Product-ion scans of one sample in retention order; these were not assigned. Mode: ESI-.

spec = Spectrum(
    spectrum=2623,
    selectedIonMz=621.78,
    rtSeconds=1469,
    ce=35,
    peaks=[(612.9826, 100), (604.4458, 6), (603.7618, 7), (596.4970, 5), (595.8865, 13), (587.4237, 1), (482.3480, 1)]
)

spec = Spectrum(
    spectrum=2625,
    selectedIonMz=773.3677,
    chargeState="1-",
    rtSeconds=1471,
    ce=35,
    peaks=[(755.3901, 11), (743.5118, 3), (729.3997, 100), (711.3669, 9), (709.4456, 1), (699.4827, 4), (685.3699, 10), (672.4335, 4), (667.4639, 2), (559.4412, 1), (557.2881, 2), (428.2853, 1), (384.2938, 2), (354.2132, 3)]
)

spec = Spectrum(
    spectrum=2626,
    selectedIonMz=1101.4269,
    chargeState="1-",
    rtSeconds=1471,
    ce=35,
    peaks=[(1083.4589, 3), (1003.5017, 100), (985.4958, 5), (973.5125, 3), (857.2510, 2), (602.4023, 2), (600.2689, 2), (513.3760, 2), (384.2024, 2)]
)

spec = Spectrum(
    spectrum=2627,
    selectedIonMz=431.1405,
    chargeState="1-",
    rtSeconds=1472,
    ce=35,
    peaks=[(413.2765, 9), (387.2385, 64), (385.1523, 2), (371.0576, 2), (344.9974, 2), (344.0366, 1), (343.1427, 2), (342.2358, 5), (340.8887, 36), (322.9950, 2), (312.0060, 1), (311.3688, 3), (302.2299, 33), (280.9236, 2), (263.0551, 6), (258.1281, 59), (241.2891, 2), (189.2341, 2), (178.9594, 24), (160.9836, 100), (142.9793, 6), (128.0048, 7)]
)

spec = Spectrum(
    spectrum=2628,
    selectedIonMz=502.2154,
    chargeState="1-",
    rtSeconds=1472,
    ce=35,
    peaks=[(484.2188, 90), (456.8698, 1), (440.0953, 4), (387.3585, 100), (373.3016, 1), (369.2303, 37), (368.3311, 15), (351.1398, 2), (241.9612, 2), (223.1846, 4)]
)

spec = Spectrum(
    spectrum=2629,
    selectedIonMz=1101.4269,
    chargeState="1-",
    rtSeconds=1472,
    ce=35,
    peaks=[(1084.5566, 4), (1083.5159, 3), (1004.5671, 68), (1003.4515, 100), (986.4653, 3), (985.4486, 7), (974.5291, 3), (973.4396, 4), (959.4501, 1), (955.5200, 1), (857.3412, 1), (827.3470, 2), (603.3188, 1), (602.3832, 1), (600.2979, 2), (584.2766, 1), (513.2600, 3), (495.3968, 1), (384.2635, 1)]
)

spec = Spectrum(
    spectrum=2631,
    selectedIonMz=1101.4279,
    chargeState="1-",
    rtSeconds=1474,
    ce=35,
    peaks=[(1083.3887, 3), (1003.5006, 100), (986.5266, 1), (985.4927, 5), (973.5789, 5), (955.4194, 1), (857.4623, 3), (602.3674, 2), (600.2865, 2), (513.3250, 3), (384.3589, 1)]
)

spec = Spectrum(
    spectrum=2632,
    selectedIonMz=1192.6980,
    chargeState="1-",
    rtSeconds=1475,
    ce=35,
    peaks=[(1174.6539, 1), (1148.6165, 100), (1104.5935, 13), (1063.7216, 3), (1019.7295, 6), (975.6008, 1)]
)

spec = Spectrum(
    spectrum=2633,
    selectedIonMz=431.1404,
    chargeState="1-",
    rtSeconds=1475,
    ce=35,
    peaks=[(413.4089, 4), (412.7271, 4), (411.3509, 1), (388.0614, 4), (387.2315, 68), (385.0973, 2), (383.8637, 2), (371.2191, 2), (343.4060, 2), (340.9367, 28), (326.3122, 3), (323.0672, 2), (306.2906, 3), (302.2124, 29), (290.2396, 1), (280.9487, 7), (258.1465, 53), (189.2217, 2), (179.0267, 24), (161.0304, 100), (143.0965, 4), (128.0415, 7)]
)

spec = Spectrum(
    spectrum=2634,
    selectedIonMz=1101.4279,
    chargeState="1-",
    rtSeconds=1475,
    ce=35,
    peaks=[(1084.4911, 5), (1083.3605, 3), (1004.5142, 100), (1003.4565, 93), (986.5961, 9), (985.4331, 7), (974.6375, 5), (973.4956, 3), (960.4775, 2), (959.3301, 2), (955.5052, 2), (857.5302, 1), (729.0367, 1), (603.2932, 2), (602.4070, 5), (601.4438, 1), (600.4382, 2), (582.6855, 2), (513.3851, 4), (384.1724, 3)]
)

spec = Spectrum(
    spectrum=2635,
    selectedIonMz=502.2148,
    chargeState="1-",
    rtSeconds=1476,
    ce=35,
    peaks=[(485.2620, 2), (484.2677, 88), (466.2140, 4), (440.3851, 3), (387.9129, 1), (387.1963, 100), (386.2684, 28), (369.2686, 30), (368.3155, 6), (242.1050, 2)]
)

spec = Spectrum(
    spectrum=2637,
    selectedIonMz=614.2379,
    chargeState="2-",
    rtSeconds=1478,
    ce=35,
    peaks=[(1150.6599, 4), (1149.5293, 15), (1132.5045, 7), (1131.5194, 13), (565.4922, 100), (556.5596, 3), (512.3530, 3)]
)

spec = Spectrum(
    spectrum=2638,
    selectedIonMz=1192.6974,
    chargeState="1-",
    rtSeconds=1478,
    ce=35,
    peaks=[(1174.7649, 1), (1148.6075, 100), (1130.7915, 2), (1104.7777, 9), (1063.6538, 3), (1019.6907, 6)]
)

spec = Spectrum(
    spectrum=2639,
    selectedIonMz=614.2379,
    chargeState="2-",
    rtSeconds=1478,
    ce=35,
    peaks=[(1150.6437, 7), (1149.5175, 11), (1132.5339, 7), (1131.5153, 14), (605.2802, 1), (566.4612, 4), (565.5446, 100), (512.3495, 2)]
)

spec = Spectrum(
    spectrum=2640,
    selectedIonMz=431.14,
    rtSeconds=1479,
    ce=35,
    peaks=[(413.1420, 5), (388.2330, 3), (387.2513, 91), (384.7824, 1), (384.0622, 2), (383.0979, 2), (372.0537, 2), (369.3028, 2), (356.9492, 3), (355.2070, 1), (347.2061, 2), (342.2903, 2), (341.0672, 40), (325.2372, 1), (323.0848, 4), (318.9668, 2), (311.3328, 2), (302.2513, 54), (283.8157, 2), (280.8049, 5), (280.0779, 2), (258.2035, 53), (241.2210, 6), (178.9897, 31), (161.0016, 100), (151.9053, 1), (145.0864, 5), (142.8907, 6), (132.8421, 2), (128.0272, 12)]
)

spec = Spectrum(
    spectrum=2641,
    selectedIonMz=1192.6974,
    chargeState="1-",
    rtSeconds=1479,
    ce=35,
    peaks=[(1175.6719, 2), (1174.7864, 2), (1149.7546, 52), (1148.6133, 100), (1105.6577, 5), (1104.6410, 9), (1064.5693, 3), (1063.5345, 3), (1020.6689, 2), (1019.6542, 6), (976.7871, 1)]
)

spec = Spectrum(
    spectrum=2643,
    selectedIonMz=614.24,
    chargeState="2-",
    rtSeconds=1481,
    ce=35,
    peaks=[(1150.4491, 7), (1149.4880, 13), (1132.5674, 7), (1131.5455, 17), (565.4886, 100), (556.3810, 2), (550.4732, 1), (512.4148, 2)]
)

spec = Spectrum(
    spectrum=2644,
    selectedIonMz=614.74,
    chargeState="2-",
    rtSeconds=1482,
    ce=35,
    peaks=[(1151.5522, 2), (1150.5546, 6), (1149.6090, 12), (1133.3569, 2), (1132.5449, 7), (1131.5164, 13), (1113.4402, 1), (566.5474, 4), (565.5580, 100), (556.2592, 2), (512.3060, 3)]
)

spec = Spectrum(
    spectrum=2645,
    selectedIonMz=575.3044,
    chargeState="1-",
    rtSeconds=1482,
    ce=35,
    peaks=[(557.3201, 4), (545.5049, 8), (531.3288, 100), (513.3586, 6), (501.4247, 7), (487.4142, 19)]
)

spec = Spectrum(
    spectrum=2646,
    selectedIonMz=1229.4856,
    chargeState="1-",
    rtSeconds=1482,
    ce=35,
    peaks=[(1211.4508, 3), (1131.4884, 100), (1114.3573, 1), (1113.5898, 7), (1101.2532, 3), (1087.4592, 1), (1083.4673, 1), (730.4578, 2), (728.5187, 2), (641.2780, 3), (512.2783, 3)]
)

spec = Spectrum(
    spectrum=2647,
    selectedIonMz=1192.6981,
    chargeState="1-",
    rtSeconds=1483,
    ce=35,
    peaks=[(1148.6292, 100), (1130.4723, 1), (1104.5699, 11), (1063.7314, 4), (1019.5388, 10)]
)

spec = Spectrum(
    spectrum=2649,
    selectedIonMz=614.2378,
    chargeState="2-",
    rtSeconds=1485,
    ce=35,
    peaks=[(1150.7275, 5), (1149.6130, 14), (1132.4800, 6), (1131.5602, 16), (641.3965, 2), (565.4800, 100), (556.5152, 1), (512.3441, 3)]
)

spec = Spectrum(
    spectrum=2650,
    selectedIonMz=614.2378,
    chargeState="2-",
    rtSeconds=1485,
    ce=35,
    peaks=[(1151.6108, 2), (1150.5881, 8), (1149.5658, 10), (1133.5138, 1), (1132.4966, 8), (1131.4685, 15), (566.4980, 4), (565.5583, 100), (556.7556, 2), (512.3596, 2)]
)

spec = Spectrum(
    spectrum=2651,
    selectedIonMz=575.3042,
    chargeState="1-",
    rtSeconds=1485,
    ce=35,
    peaks=[(557.3099, 4), (545.3434, 7), (531.3220, 100), (513.3784, 5), (501.3922, 5), (487.4329, 18), (469.3303, 2)]
)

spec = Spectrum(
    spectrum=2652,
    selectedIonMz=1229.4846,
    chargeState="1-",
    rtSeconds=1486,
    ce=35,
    peaks=[(1211.5188, 1), (1194.7903, 1), (1185.6155, 2), (1184.6731, 3), (1167.4578, 1), (1131.5929, 100), (1113.4326, 6), (1101.5535, 2), (1083.5952, 3), (985.6228, 1), (730.4784, 1), (728.3223, 3), (641.3165, 1), (623.3201, 1), (512.3174, 3), (471.3517, 1)]
)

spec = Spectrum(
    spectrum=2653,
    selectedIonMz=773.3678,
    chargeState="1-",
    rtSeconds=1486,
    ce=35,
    peaks=[(757.5389, 4), (756.4230, 9), (745.5453, 2), (744.4349, 3), (731.4722, 25), (730.4837, 100), (729.5728, 9), (713.4707, 3), (712.4081, 10), (701.3314, 1), (700.4335, 4), (687.5486, 2), (686.4135, 6), (674.4418, 1), (673.2464, 4), (668.3854, 2), (558.2899, 3), (557.3748, 1), (515.4579, 1), (429.3076, 1), (428.2582, 2), (384.2438, 1), (355.2955, 3), (354.4216, 2)]
)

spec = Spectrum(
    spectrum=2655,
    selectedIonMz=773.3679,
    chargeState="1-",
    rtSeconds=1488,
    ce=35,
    peaks=[(756.4756, 5), (755.4181, 10), (744.5386, 2), (743.4634, 4), (730.5046, 48), (729.4125, 100), (712.4670, 5), (711.3580, 9), (700.4800, 2), (699.4395, 2), (686.5007, 5), (685.4169, 9), (673.4667, 2), (672.3586, 5), (668.4216, 1), (667.4136, 2), (614.3796, 1), (559.3619, 3), (557.2773, 3), (488.3121, 1), (428.3331, 2), (426.2928, 2), (384.2394, 2), (354.2858, 2)]
)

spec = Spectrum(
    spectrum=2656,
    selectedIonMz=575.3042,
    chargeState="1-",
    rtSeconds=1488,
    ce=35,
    peaks=[(557.2824, 4), (545.4286, 7), (531.3118, 100), (513.3869, 5), (501.4199, 6), (487.3799, 16)]
)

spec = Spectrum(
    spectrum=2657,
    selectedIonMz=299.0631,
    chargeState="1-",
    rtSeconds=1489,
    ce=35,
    peaks=[(166.9324, 100)]
)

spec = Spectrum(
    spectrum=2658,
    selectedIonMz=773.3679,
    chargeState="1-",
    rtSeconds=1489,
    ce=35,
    peaks=[(757.4960, 5), (756.3967, 15), (745.5482, 2), (744.4492, 6), (731.4961, 34), (730.4314, 100), (729.4329, 7), (713.3947, 3), (712.3681, 13), (701.4175, 2), (700.5132, 3), (687.5325, 6), (686.4510, 10), (685.5936, 1), (674.2366, 2), (673.5029, 5), (668.6599, 1), (615.2563, 1), (587.4662, 2), (559.3604, 1), (558.3642, 3), (543.3535, 2), (516.0098, 1), (470.4214, 1), (429.4227, 2), (428.4876, 2), (427.3130, 1), (384.1074, 2), (355.1615, 2), (354.2209, 4)]
)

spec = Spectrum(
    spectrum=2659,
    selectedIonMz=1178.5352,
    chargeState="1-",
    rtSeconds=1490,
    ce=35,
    peaks=[(1161.5099, 34), (1160.4867, 56), (1148.6187, 80), (1143.5793, 7), (1142.5955, 8), (1131.4042, 9), (1130.4236, 7), (1124.5717, 4), (1059.0187, 4), (1049.5259, 100), (1032.5323, 11), (1031.5551, 15), (1019.6965, 9), (1013.5438, 8), (1002.7114, 3), (1001.5381, 5), (969.6527, 20), (962.6632, 5), (961.5101, 4), (957.4049, 3), (944.4729, 30), (926.6565, 6), (918.3319, 27), (914.6964, 4), (901.8717, 7), (900.4355, 46), (888.3811, 4), (883.6359, 4), (882.5614, 6), (870.3657, 8), (847.4655, 5), (817.8166, 3), (789.4631, 14), (771.5123, 17), (666.3643, 5), (539.2249, 3)]
)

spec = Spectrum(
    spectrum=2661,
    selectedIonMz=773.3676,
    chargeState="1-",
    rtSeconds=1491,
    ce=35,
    peaks=[(755.4482, 10), (743.4426, 3), (729.4300, 100), (711.4929, 10), (699.5392, 5), (685.4213, 9), (672.5247, 4), (667.4446, 2), (614.4034, 1), (559.3043, 1), (557.4115, 3), (428.2578, 2), (426.3286, 1), (384.3561, 1), (354.3248, 3)]
)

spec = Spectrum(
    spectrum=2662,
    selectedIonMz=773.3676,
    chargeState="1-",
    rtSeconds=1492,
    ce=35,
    peaks=[(756.5333, 4), (755.4136, 10), (744.3916, 1), (743.3782, 3), (730.4228, 37), (729.4329, 100), (712.4965, 5), (711.4461, 10), (700.5358, 1), (699.5131, 3), (686.4983, 4), (685.3932, 11), (673.3732, 2), (672.4208, 4), (667.4684, 1), (559.3497, 1), (557.2637, 3), (488.2847, 1), (428.3397, 2), (426.3542, 1), (384.3125, 2), (354.2886, 3), (302.3349, 1)]
)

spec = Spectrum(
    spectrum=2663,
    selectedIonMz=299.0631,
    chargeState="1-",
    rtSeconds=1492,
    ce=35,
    peaks=[(167.0338, 100)]
)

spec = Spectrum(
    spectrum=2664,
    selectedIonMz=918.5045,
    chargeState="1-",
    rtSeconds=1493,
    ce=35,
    peaks=[(901.4692, 43), (900.5227, 100), (883.4247, 4), (874.4745, 1), (857.0012, 1), (804.5870, 1), (803.5891, 31), (801.5056, 1), (786.6462, 8), (785.9717, 4), (742.6844, 5), (672.5124, 2), (597.5413, 1), (576.3818, 4), (539.4495, 1), (482.4817, 2), (469.3212, 9), (451.2858, 5), (354.3081, 13), (336.2128, 4)]
)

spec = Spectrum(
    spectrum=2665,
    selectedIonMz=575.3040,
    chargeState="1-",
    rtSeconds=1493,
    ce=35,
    peaks=[(557.3398, 3), (546.4800, 2), (545.3754, 9), (532.3522, 25), (531.3625, 100), (514.4379, 1), (513.3245, 5), (502.4285, 2), (501.3123, 5), (488.3596, 4), (487.3122, 14), (469.4295, 1)]
)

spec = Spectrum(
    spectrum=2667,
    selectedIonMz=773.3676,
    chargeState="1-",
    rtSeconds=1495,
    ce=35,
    peaks=[(755.4090, 8), (743.4690, 3), (729.4144, 100), (711.3760, 11), (699.5383, 4), (685.4766, 10), (672.3997, 3), (667.4555, 2), (614.5547, 1), (559.4356, 2), (557.3629, 2), (428.3494, 2), (426.3505, 1), (384.2454, 2), (354.2705, 3)]
)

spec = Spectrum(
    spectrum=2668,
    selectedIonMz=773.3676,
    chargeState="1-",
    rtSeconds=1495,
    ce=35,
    peaks=[(756.4123, 4), (755.4028, 10), (744.4670, 2), (743.4072, 3), (730.4473, 39), (729.4469, 100), (712.4904, 4), (711.4357, 9), (700.4641, 1), (699.4693, 3), (686.5069, 4), (685.3647, 8), (673.4746, 1), (672.4091, 4), (667.5276, 2), (614.4856, 2), (559.4556, 2), (557.3408, 3), (470.2651, 1), (428.3232, 1), (384.3578, 2), (354.2734, 4)]
)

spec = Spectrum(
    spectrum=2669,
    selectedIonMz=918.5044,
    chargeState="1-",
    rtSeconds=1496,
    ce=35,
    peaks=[(901.6125, 37), (900.5049, 100), (883.4796, 5), (874.7013, 2), (856.5651, 1), (803.5733, 33), (786.5392, 9), (785.5440, 1), (758.5031, 2), (742.5102, 6), (672.6044, 2), (654.6143, 2), (597.5969, 1), (576.5039, 4), (546.5595, 1), (469.3196, 11), (451.2530, 6), (354.3546, 14), (336.3137, 3)]
)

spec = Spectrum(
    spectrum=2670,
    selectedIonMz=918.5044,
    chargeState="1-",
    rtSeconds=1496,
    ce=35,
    peaks=[(902.5905, 27), (901.5508, 100), (900.5279, 95), (884.5499, 6), (883.4272, 4), (805.4755, 1), (804.5353, 20), (803.5109, 24), (787.4913, 7), (786.3791, 12), (743.6167, 2), (742.6239, 3), (672.4760, 4), (643.5819, 1), (636.4567, 1), (577.4699, 2), (576.3916, 6), (470.3066, 3), (469.2310, 12), (452.1438, 3), (451.3462, 7), (355.4198, 2), (354.2556, 19), (337.4163, 1), (336.3859, 3)]
)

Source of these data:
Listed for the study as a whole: food metagenome, blank sample
MS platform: LTQ-FT (Thermo Fisher Scientific)
Run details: organism: food metagenome; food: Yogurt
Dataset: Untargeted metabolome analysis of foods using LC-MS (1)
